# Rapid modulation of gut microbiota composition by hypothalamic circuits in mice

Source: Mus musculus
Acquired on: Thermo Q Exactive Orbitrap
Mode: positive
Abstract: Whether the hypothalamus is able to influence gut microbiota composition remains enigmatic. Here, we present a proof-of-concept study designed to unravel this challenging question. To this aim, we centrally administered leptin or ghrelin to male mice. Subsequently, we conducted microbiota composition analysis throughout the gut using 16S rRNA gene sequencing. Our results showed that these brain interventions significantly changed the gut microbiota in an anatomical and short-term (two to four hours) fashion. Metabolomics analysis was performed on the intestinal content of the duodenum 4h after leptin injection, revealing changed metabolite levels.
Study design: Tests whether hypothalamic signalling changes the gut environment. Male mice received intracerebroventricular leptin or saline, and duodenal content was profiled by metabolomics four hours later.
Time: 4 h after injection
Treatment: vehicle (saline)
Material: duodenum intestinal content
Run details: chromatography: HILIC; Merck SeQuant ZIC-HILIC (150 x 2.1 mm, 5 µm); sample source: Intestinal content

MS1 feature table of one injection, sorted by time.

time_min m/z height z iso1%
19.41 143.1542 4.0e4 - -
19.52 246.1809 4.0e4 - -
19.57 161.1647 1.2e5 - -
19.57 110.0599 8.9e4 - -
19.57 158.9640 6.9e4 - -
19.57 175.9542 6.3e4 - -
19.57 188.1281 3.7e4 - -
19.57 200.1393 3.4e4 - -
19.63 74.0965 1.9e6 - -
19.63 76.0393 1.3e6 - -
19.63 144.9821 1.1e6 - -
19.63 199.9752 1.5e5 - -
19.63 90.9766 1.2e5 - -
19.63 241.0016 7.7e4 - -
19.63 204.1342 5.5e4 - -
19.68 230.9149 3.4e4 - -
19.79 111.0553 1.6e6 - -
19.79 125.0709 5.5e5 - -
19.79 118.0661 3.9e5 - -
19.79 131.1291 1.5e5 - -
19.79 142.9385 5.0e4 - -
19.79 126.1277 4.2e4 - -
19.79 292.2268 3.7e4 - -
19.79 112.0392 3.6e4 - -
19.84 141.1134 4.6e5 - -
19.84 90.0943 4.1e4 - -
19.84 155.9738 3.6e4 - -
19.95 83.0629 2.7e5 - -
19.95 136.0869 4.7e4 - -
20.00 107.9668 1.0e6 - -
20.00 123.9407 2.1e5 - -
20.00 192.9444 2.1e5 - -
20.00 165.9254 9.3e4 - -
20.00 142.9480 8.4e4 - -
20.00 110.0600 8.0e4 - -
20.00 208.9182 6.8e4 - -
20.00 113.0840 5.2e4 - -
20.00 277.9216 4.8e4 - -
20.00 250.9027 3.9e4 - -
20.05 188.1757 1.0e6 - -
20.11 148.9934 3.3e5 - -
20.11 103.1230 5.5e4 - -
20.16 636.5540 5.2e4 - -
20.27 104.0706 1.8e6 - -
20.27 122.0844 1.6e6 - -
20.27 124.1000 7.0e5 - -
20.27 91.0520 2.2e5 - -
20.27 79.0430 1.2e5 - -
20.27 138.1157 7.5e4 - -
20.27 77.0426 7.0e4 - -
20.27 134.1061 6.0e4 - -
20.32 181.9881 1.2e5 - -
20.32 83.0681 4.1e4 - -
20.32 114.0769 3.7e4 - -
20.37 159.1491 1.8e5 - -
20.37 122.5470 1.2e5 - -
20.37 142.0974 8.6e4 - -
20.37 207.9892 5.3e4 - -
20.43 227.0337 1.2e5 - -
20.43 213.0181 5.3e4 - -
20.43 121.0839 4.2e4 - -
20.43 174.1600 3.7e4 - -
20.48 102.0338 1.7e5 - -
20.48 83.0400 1.2e5 - -
20.59 129.1385 8.1e4 - -
20.59 203.0086 6.5e4 - -
20.59 296.9704 6.2e4 - -
20.59 312.9424 5.9e4 - -
20.59 313.9605 5.0e4 - -
20.59 137.0512 4.4e4 - -
20.59 95.0635 3.5e4 - -
20.59 138.0428 3.4e4 - -
20.59 255.9437 3.4e4 - -
20.64 144.9821 1.1e6 - -
20.64 181.0283 5.9e5 1 9
20.64 225.0293 3.4e5 - -
20.64 208.0392 3.4e5 1 10
20.64 184.0029 2.8e5 - -
20.64 193.9736 2.6e5 - -
20.64 125.9859 2.3e5 - -
20.64 186.0185 1.0e5 - -
20.64 210.9636 9.7e4 - -
20.64 268.9802 9.1e4 - -
20.64 186.0072 8.7e4 - -
20.64 251.9900 6.8e4 - -
20.64 171.0055 6.1e4 - -
20.64 220.9344 5.7e4 - -
20.64 244.0350 4.3e4 - -
20.64 222.0549 4.2e4 - -
20.64 115.0726 3.7e4 - -
20.64 222.9983 3.5e4 - -
20.70 139.0178 8.2e4 - -
20.70 140.0015 5.8e4 - -
20.70 241.9613 4.9e4 - -
20.70 90.0941 4.2e4 - -
20.70 200.0229 3.9e4 - -
20.75 173.0433 3.7e4 - -
20.80 155.0926 1.1e5 - -
20.80 118.0662 9.1e4 - -
20.80 110.0600 8.7e4 - -
20.80 170.0811 4.4e4 - -
20.80 185.0920 3.6e4 - -
20.97 81.0644 4.0e4 - -
21.02 90.0941 4.1e4 - -
21.23 83.0398 1.2e5 - -
21.23 121.0839 3.5e4 - -
21.29 74.0965 1.8e6 - -
21.29 144.9821 1.2e6 - -
21.29 141.1134 4.9e5 - -
21.29 114.0332 8.9e4 - -
21.29 181.0971 4.1e4 - -
21.50 639.5740 4.2e4 - -
21.50 376.3412 3.7e4 - -
21.50 390.2996 3.4e4 - -
21.55 144.9821 1.2e6 - -
21.55 88.0757 9.0e5 - -
21.55 79.9897 5.6e5 - -
21.55 610.5402 1.0e5 - -
21.55 114.0984 9.1e4 - -
21.55 206.0552 7.9e4 - -
21.55 135.0028 7.6e4 - -
21.55 218.9809 3.7e4 - -
21.61 89.1073 8.9e5 - -
21.61 151.0964 1.6e5 - -
21.61 110.0600 9.2e4 - -
21.61 330.2787 3.5e4 - -
21.71 90.1107 1.9e5 - -
21.71 83.0406 1.1e5 - -
21.71 611.5432 6.0e4 - -
21.71 224.1279 3.5e4 - -
21.71 77.0426 3.5e4 - -
21.77 72.0808 1.7e6 1 5
21.77 130.1590 8.2e5 - -
21.77 83.0578 3.1e5 - -
21.77 111.0894 6.2e4 - -
21.77 230.2113 4.0e4 - -
21.77 132.0965 3.8e4 - -
21.77 174.0848 3.7e4 - -
21.82 79.9897 5.4e5 - -
21.82 158.9640 7.3e4 - -
21.82 396.3103 5.2e4 - -
21.82 267.9624 3.5e4 - -
22.09 122.0844 9.7e5 - -
22.09 72.0808 7.4e5 - -
22.09 136.0426 3.6e4 - -
22.20 110.0600 8.1e4 - -
22.20 85.0760 5.5e4 - -
22.36 174.1349 1.9e5 - -
22.36 81.0252 3.7e4 - -
22.47 114.0996 9.3e4 - -
22.47 110.0598 8.9e4 - -
22.47 223.9615 4.8e4 - -
22.47 138.1157 3.9e4 - -
22.47 199.9172 3.7e4 - -
22.52 104.0706 1.9e6 - -
22.52 150.0583 1.6e6 - -
22.52 122.0844 1.2e6 - -
22.52 114.0629 3.4e5 - -
22.52 94.0620 3.3e5 - -
22.52 114.0622 3.1e5 - -
22.52 156.0720 3.0e5 - -
22.52 177.1021 1.8e5 - -
22.52 91.0520 1.4e5 - -
22.52 162.0760 1.2e5 - -
22.52 114.0334 1.2e5 - -
22.52 160.0756 1.2e5 - -
22.52 133.0317 1.2e5 - -
22.52 118.0663 1.0e5 - -
22.52 79.0431 9.8e4 - -
22.52 164.0917 8.2e4 - -
22.52 111.0442 6.8e4 - -
22.52 77.0364 4.7e4 - -
22.52 134.1061 4.7e4 - -
22.52 161.1283 4.2e4 - -
22.52 180.0872 4.1e4 - -
22.52 663.5735 3.8e4 - -
22.52 129.1046 3.6e4 - -
22.52 202.1801 3.5e4 - -
22.57 74.0601 1.2e6 - -
22.57 111.0553 5.6e5 - -
22.57 79.9897 5.5e5 - -
22.57 89.1073 2.8e5 - -
22.57 114.0986 1.0e5 - -
22.57 155.9738 3.7e4 - -
22.63 209.9459 1.2e5 - -
22.63 140.1069 3.6e4 - -
22.68 83.0398 1.3e5 - -
22.68 215.9797 3.6e4 - -
22.79 123.0916 4.1e4 - -
22.84 110.0599 8.7e4 - -
22.84 635.5434 6.1e4 - -
22.84 174.9533 3.5e4 - -
22.90 79.9897 5.3e5 - -
22.90 238.0991 6.1e4 - -
22.90 90.0942 4.2e4 - -
22.90 170.1174 4.0e4 - -
22.90 227.9254 3.9e4 - -
22.90 83.0510 3.4e4 - -
22.95 130.1590 8.5e5 - -
22.95 175.9541 7.6e4 - -
22.95 112.0758 3.4e4 - -
23.00 124.1000 5.2e5 - -
23.00 168.1230 1.4e5 - -
23.06 123.0996 5.2e4 - -
23.11 286.6916 6.2e4 - -
23.38 122.0843 1.7e6 - -
23.38 94.0620 5.4e5 - -
23.38 117.0738 3.8e5 - -
23.38 91.0520 2.7e5 - -
23.38 74.0713 1.4e5 - -
23.38 79.0430 1.3e5 - -
23.38 92.0591 1.2e5 - -
23.38 90.0780 8.5e4 - -
23.38 77.0363 8.3e4 - -
23.38 87.0440 8.3e4 - -
23.38 180.0873 5.5e4 - -
23.38 121.0810 5.2e4 - -
23.38 142.9385 4.6e4 - -
23.38 138.0429 3.5e4 - -
23.43 150.0583 1.3e6 - -
23.43 147.1127 4.1e5 - -
23.43 114.0629 3.3e5 - -
23.43 114.0621 3.1e5 - -
23.43 114.0337 1.1e5 - -
23.43 186.0760 3.8e4 - -
23.43 156.1018 3.7e4 - -
23.49 142.9480 8.3e4 - -
23.54 121.0648 4.5e5 - -
23.54 76.0757 4.1e5 - -
23.54 61.0287 3.3e5 - -
23.54 149.0743 9.8e4 - -
23.54 118.0661 9.3e4 - -
23.54 111.0442 6.9e4 - -
23.54 114.0740 5.3e4 - -
23.54 179.1178 4.6e4 - -
23.54 91.0883 4.2e4 - -
23.54 292.2267 4.2e4 - -
23.54 172.0967 3.6e4 - -
23.59 211.1075 3.5e4 - -
23.70 75.0917 3.8e4 - -
23.75 141.1134 4.9e5 - -
23.75 114.0728 7.5e4 - -
23.81 254.6529 4.6e4 - -
23.86 186.9809 1.7e5 - -
23.86 69.0449 1.5e5 - -
23.91 184.9855 4.6e5 - -
23.91 139.9878 1.7e5 - -
23.91 141.9832 6.8e4 - -
23.91 228.0073 6.6e4 - -
23.97 199.0011 1.9e5 - -
23.97 200.9966 7.3e4 - -
23.97 215.9835 5.0e4 - -
24.02 83.0578 3.3e5 - -
24.02 175.1075 1.3e5 - -
24.02 96.0443 1.3e5 - -
24.02 110.0597 9.0e4 - -
24.02 118.0661 8.4e4 - -
24.02 181.0143 7.7e4 - -
24.02 203.9710 5.6e4 - -
24.02 172.1331 4.0e4 - -
24.02 426.3207 3.9e4 - -
24.02 230.2113 3.4e4 - -
24.07 130.1590 8.1e5 - -
24.07 226.0119 1.8e5 - -
24.07 201.9756 1.5e5 - -
24.07 243.0020 7.3e4 - -
24.07 89.0791 4.4e4 - -
24.07 131.5334 4.4e4 - -
24.07 639.5737 3.8e4 - -
24.13 83.0810 1.5e5 - -
24.13 75.0998 1.0e5 - -
24.13 210.1236 3.5e4 - -
24.18 150.0583 1.9e6 - -
24.18 94.0620 1.5e6 - -
24.18 86.0964 1.3e6 - -
24.18 62.0603 1.1e6 - -
24.18 146.0811 6.9e5 - -
24.18 79.9897 6.1e5 - -
24.18 91.0520 5.9e5 - -
24.18 90.0573 4.7e5 - -
24.18 70.0652 3.2e5 - -
24.18 131.0814 3.0e5 - -
24.18 75.0553 2.2e5 - -
24.18 77.0912 1.9e5 - -
24.18 79.0430 1.6e5 - -
24.18 162.0760 1.6e5 - -
24.18 89.1073 1.4e5 - -
24.18 117.0657 1.3e5 - -
24.18 102.0662 1.2e5 - -
24.18 117.1023 9.0e4 - -
24.18 114.0997 8.3e4 - -
24.18 114.0553 7.8e4 - -
24.18 121.0827 7.4e4 - -
24.18 180.0868 6.4e4 - -
24.18 112.0393 3.8e4 - -
24.18 390.2995 3.4e4 - -
24.23 128.0705 2.7e5 - -
24.23 74.0713 1.4e5 - -
24.23 278.6943 5.2e4 - -
24.29 114.0629 2.5e5 - -
24.29 90.0517 8.9e4 - -
24.29 188.1281 3.7e4 - -
24.50 123.0997 5.1e4 - -
24.55 195.9934 5.2e4 - -
24.66 83.0578 3.7e5 - -
24.76 104.0706 1.1e6 - -
24.76 150.0583 9.9e5 - -
24.82 74.0965 1.7e6 - -
24.82 144.9821 1.3e6 - -
24.82 79.9898 4.7e5 - -
24.82 225.2072 9.6e4 - -
24.82 125.1074 7.9e4 - -
25.03 79.9898 4.6e5 - -
25.03 83.0578 3.7e5 - -
25.03 94.0525 3.6e5 - -
25.08 104.0706 1.1e6 - -
25.08 118.0659 4.2e4 - -
25.19 218.9811 5.0e4 - -
25.24 139.1190 1.8e6 - -
25.24 120.0807 9.6e5 1 7
25.24 79.9898 7.2e5 - -
25.24 86.0964 6.6e5 - -
25.24 124.1001 6.3e5 - -
25.24 156.0720 6.1e5 - -
25.24 106.0499 5.3e5 - -
25.24 131.0815 5.2e5 - -
25.24 94.0620 5.1e5 - -
25.24 117.0658 3.8e5 - -
25.24 176.1135 3.8e5 - -
25.24 70.0652 3.6e5 - -
25.24 125.0759 2.6e5 - -
25.24 133.0317 2.5e5 - -
25.24 152.0540 1.7e5 - -
25.24 91.0520 1.6e5 - -
25.24 224.0115 1.5e5 - -
25.24 83.0811 1.4e5 - -
25.24 79.0431 1.2e5 - -
25.24 138.1157 9.6e4 - -
25.24 162.0760 9.4e4 - -
25.24 173.1285 7.1e4 - -
25.24 121.0818 6.5e4 - -
25.24 118.0906 6.0e4 - -
25.24 129.1046 5.6e4 - -
25.24 168.1131 3.9e4 - -
25.24 172.1331 3.9e4 - -
25.24 373.3136 3.6e4 - -
25.24 83.0733 3.4e4 - -
25.24 212.1392 3.4e4 - -
25.35 74.0965 1.5e6 - -
25.35 81.0423 1.0e5 - -
25.35 250.9028 7.9e4 - -
25.35 149.0743 4.3e4 - -
25.40 74.0601 7.2e5 - -
25.40 83.0803 1.7e5 - -
25.46 72.0808 4.4e5 - -
25.46 95.0635 4.1e4 - -
25.62 144.9821 1.5e6 - -
25.67 182.9851 1.2e6 - -
25.67 82.0481 7.3e5 - -
25.67 192.9444 3.6e5 - -
25.67 199.9752 2.3e5 - -
25.67 277.9217 8.5e4 - -
25.67 138.9953 7.0e4 - -
25.67 293.8955 6.4e4 - -
25.67 226.9360 5.0e4 - -
25.67 257.9336 3.7e4 - -
25.72 81.0648 4.2e4 - -
25.78 74.0965 1.3e6 - -
25.78 79.9898 5.0e5 - -
25.78 154.0723 5.0e4 - -
25.83 81.0258 4.2e4 - -
25.83 267.9624 3.6e4 - -
25.99 144.9821 1.4e6 - -
25.99 83.0405 1.6e5 - -
26.10 104.0706 1.2e6 - -
26.15 199.9171 4.7e4 - -
26.20 145.1083 3.6e4 - -
26.31 114.0989 7.7e4 - -
26.31 134.0447 4.1e4 - -
26.36 144.9821 1.6e6 - -
26.36 81.0417 9.5e4 - -
26.42 104.0706 1.3e6 - -
26.42 139.1190 1.2e6 - -
26.42 122.0844 9.4e5 - -
26.42 72.0809 6.8e5 - -
26.42 156.0720 3.9e5 - -
26.42 94.0620 2.5e5 - -
26.42 133.0317 1.7e5 - -
26.42 152.0541 1.1e5 - -
26.42 110.0599 6.5e4 - -
26.42 129.1046 6.3e4 - -
26.42 138.1157 5.5e4 - -
26.42 133.0989 5.0e4 - -
26.47 107.9668 1.7e6 - -
26.47 60.0810 3.6e5 1 8
26.47 208.9183 1.6e5 - -
26.47 201.9909 9.9e4 - -
26.47 141.9581 6.9e4 - -
26.47 81.0251 5.6e4 - -
26.47 121.0840 5.4e4 - -
